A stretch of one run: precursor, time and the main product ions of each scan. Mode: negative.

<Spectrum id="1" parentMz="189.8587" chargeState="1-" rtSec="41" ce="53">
<mz>56.9512 61.9884 79.0402 84.0206 91.9920 93.0320 143.8667 161.8770</mz>
<intensity>86 999 93 108 174 119 430 355</intensity>
</Spectrum>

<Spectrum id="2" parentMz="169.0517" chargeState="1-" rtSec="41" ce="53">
<mz>57.0345 85.0302 89.0189 91.9899</mz>
<intensity>819 829 855 999</intensity>
</Spectrum>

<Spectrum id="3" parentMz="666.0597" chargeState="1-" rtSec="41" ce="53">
<mz>55.9685 91.9923 99.9270 162.0454 177.1312 184.0415 608.1918 666.0609</mz>
<intensity>198 323 767 294 279 645 317 999</intensity>
</Spectrum>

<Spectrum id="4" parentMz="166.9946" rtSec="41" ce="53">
<mz>68.9958 80.6955 91.9918 100.4232 102.8182 108.0119 121.6479 158.3688</mz>
<intensity>999 124 268 147 156 165 149 141</intensity>
</Spectrum>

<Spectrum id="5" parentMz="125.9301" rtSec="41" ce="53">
<mz>60.9199 77.9119 83.2871 87.6554 125.9304</mz>
<intensity>290 336 305 305 999</intensity>
</Spectrum>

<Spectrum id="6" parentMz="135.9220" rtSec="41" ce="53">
<mz>61.9883 73.0970 82.0231 86.9913 91.9913</mz>
<intensity>999 110 130 118 334</intensity>
</Spectrum>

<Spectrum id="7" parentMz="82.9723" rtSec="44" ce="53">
<mz>52.7332 64.8290 65.5541 76.7628</mz>
<intensity>689 868 999 848</intensity>
</Spectrum>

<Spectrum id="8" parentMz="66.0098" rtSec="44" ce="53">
<mz>50.9724 54.7842 60.7930 66.0098</mz>
<intensity>14 14 14 999</intensity>
</Spectrum>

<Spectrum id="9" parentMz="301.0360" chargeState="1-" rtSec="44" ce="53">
<mz>62.9707 76.9703 78.9661 80.9816 91.9925 94.9815 96.9773 108.9942 130.9825 132.9775 134.9933 136.9888 137.0917 150.9887 198.7699 209.0090 229.0162 301.0363</mz>
<intensity>282 379 999 152 396 197 882 527 314 194 658 180 169 261 168 744 492 582</intensity>
</Spectrum>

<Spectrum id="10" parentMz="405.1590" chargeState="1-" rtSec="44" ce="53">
<mz>71.0504 79.9577 80.9657 96.9610 135.0469 147.0466 148.0544 163.0777 193.8904 308.8143 324.9425 405.1597</mz>
<intensity>222 847 94 105 110 208 258 999 82 82 83 407</intensity>
</Spectrum>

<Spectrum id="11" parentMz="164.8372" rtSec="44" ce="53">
<mz>61.9019 61.9885 65.0404 91.9906 164.8380</mz>
<intensity>94 133 114 999 456</intensity>
</Spectrum>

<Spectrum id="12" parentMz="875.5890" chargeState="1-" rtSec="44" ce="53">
<mz>79.9577 80.9656 875.5953</mz>
<intensity>999 210 110</intensity>
</Spectrum>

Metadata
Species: Mus musculus
Acquired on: Thermo Q Exactive Orbitrap
Study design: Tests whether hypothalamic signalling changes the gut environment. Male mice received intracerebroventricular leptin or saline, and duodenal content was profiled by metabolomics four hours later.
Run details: material: duodenum intestinal content; dose: 3 µg per mouse; treatment: intracerebroventricular leptin; time: 4 h after injection; treatment group: Leptin
Project: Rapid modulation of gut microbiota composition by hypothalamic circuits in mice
